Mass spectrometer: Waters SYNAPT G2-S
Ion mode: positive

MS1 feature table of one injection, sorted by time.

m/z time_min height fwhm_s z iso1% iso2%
239.091 12.24 3.6e2 36 - - -
808.740 12.24 3.5e2 31 - - -
698.982 12.24 3.4e2 20 - - -
719.523 12.24 2.6e2 33 - - -
824.713 12.24 2.3e2 44 - - -
766.765 12.24 2.3e2 33 - - -
582.864 12.30 5.2e2 87 - - -
193.134 12.30 4.8e2 36 - - -
194.118 12.30 4.8e2 56 - - -
619.971 12.30 4.0e2 15 - - -
190.134 12.30 3.4e2 95 - - -
207.123 12.30 3.1e2 77 - - -
445.168 12.30 3.1e2 64 - - -
787.582 12.30 3.1e2 24 - - -
165.138 12.30 3.1e2 171 - - -
610.955 12.30 2.4e2 20 - - -
377.175 12.30 2.3e2 61 - - -
255.977 12.30 2.3e2 41 - - -
761.565 12.38 6.1e2 33 - - -
556.644 12.38 5.1e2 33 - - -
163.123 12.38 4.2e2 77 - - -
166.951 12.38 2.6e2 48 - - -
111.092 12.44 9.6e2 196 - - -
794.372 12.44 5.2e2 28 2 98 -
831.682 12.44 5.1e2 143 - - -
167.118 12.44 4.1e2 108 - - -
838.398 12.44 4.1e2 20 - - -
571.649 12.44 3.4e2 23 - - -
588.806 12.44 3.3e2 28 - - -
302.079 12.44 3.2e2 59 - - -
294.938 12.44 3.1e2 56 - - -
561.969 12.44 2.8e2 28 - - -
616.290 12.44 2.6e2 24 - - -
547.294 12.44 2.5e2 28 - - -
809.399 12.44 2.3e2 23 - - -
259.915 12.44 2.2e2 33 - - -
536.644 12.44 1.7e2 20 - - -
666.826 12.49 5.1e2 23 - - -
764.377 12.49 4.3e2 28 2 76 -
830.409 12.49 3.9e2 24 - - -
